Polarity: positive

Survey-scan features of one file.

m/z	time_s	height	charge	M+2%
662.634	977	5.2e1	-	-
638.632	977	5.0e1	-	-
616.569	977	4.9e1	-	-
562.519	977	4.8e1	-	-
579.559	977	4.8e1	-	-
583.591	977	2.3e1	-	-
548.492	978	3.8e1	-	-
677.625	978	3.2e1	-	-
643.571	978	2.5e1	-	-
556.443	978	1.9e1	-	-
593.564	978	4.5e1	-	-
688.653	978	3.9e1	-	-
652.655	978	3.7e1	-	-
636.632	979	5.1e1	-	-
512.509	979	3.6e1	-	-
640.582	979	2.9e1	-	-
656.589	979	2.6e1	-	-
712.641	979	2.6e1	-	-
675.663	979	2.3e1	-	-
145.954	979	2.0e1	-	-
715.163	979	1.7e1	-	-
113.012	979	1.5e1	-	-
734.740	979	1.5e1	-	-
579.546	979	3.8e1	-	-
642.582	979	3.5e1	-	-
617.556	979	3.5e1	-	-
585.503	979	3.0e1	-	-
223.992	979	2.2e1	-	-
489.324	979	1.9e1	-	-
544.475	979	1.9e1	-	-
515.394	979	1.4e1	-	-
650.643	980	5.6e1	-	-
621.592	980	4.6e1	-	-
588.525	980	4.3e1	-	-
581.567	980	3.7e1	-	-
438.386	980	1.6e1	-	-
607.576	980	4.9e1	-	-
595.586	980	3.9e1	-	-
670.601	980	3.4e1	-	-
184.983	980	3.2e1	-	-
672.634	980	3.1e1	-	-
716.693	980	2.6e1	-	-
701.680	980	1.8e1	-	-
631.582	981	3.6e1	-	-
732.705	981	2.4e1	-	-
723.656	981	2.0e1	-	-
555.548	981	2.0e1	-	-
703.488	981	1.6e1	-	-
393.299	981	1.4e1	-	-
644.584	981	5.2e1	-	-
678.666	981	4.2e1	-	-
549.509	981	2.8e1	-	-
103.958	981	2.8e1	-	-
730.691	981	2.5e1	-	-
407.343	981	1.7e1	-	-
524.509	982	5.2e1	-	-
567.536	982	4.0e1	-	-
712.649	982	2.3e1	-	-
555.442	982	1.3e1	-	-
635.615	982	4.6e1	-	-
599.499	982	2.5e1	-	-
182.961	982	2.0e1	-	-
509.479	982	2.0e1	-	-
141.985	982	1.9e1	-	-
149.022	982	1.4e1	-	-
575.392	982	1.2e1	-	-
676.651	983	5.2e1	-	-
512.494	983	3.4e1	-	-
577.532	983	3.3e1	-	-
718.701	983	2.1e1	-	-
750.509	983	1.7e1	-	-
406.327	983	5.7e1	-	-
610.597	983	5.3e1	-	-
550.524	983	5.3e1	-	-
539.517	983	3.5e1	-	-
525.495	983	3.3e1	-	-
184.980	983	2.9e1	-	-
484.481	983	1.9e1	-	-
512.381	983	1.4e1	-	-
582.593	984	5.8e1	-	-
650.640	984	4.8e1	-	-
619.574	984	4.4e1	-	-
536.502	984	4.4e1	-	-
574.513	984	3.9e1	-	-
399.307	984	3.5e1	-	-
250.179	984	1.7e1	-	-
146.981	984	4.7e1	-	-
645.592	984	3.8e1	-	-
587.521	984	3.2e1	-	-
546.495	984	3.0e1	-	-
720.686	984	2.9e1	-	-
520.480	984	2.5e1	-	-
217.098	984	2.2e1	-	-
927.223	984	1.6e1	-	-
457.339	984	1.4e1	-	-
112.514	984	1.1e1	-	-
596.588	985	5.2e1	-	-
672.623	985	4.6e1	-	-
661.622	985	3.3e1	-	-
763.515	985	1.5e1	-	-
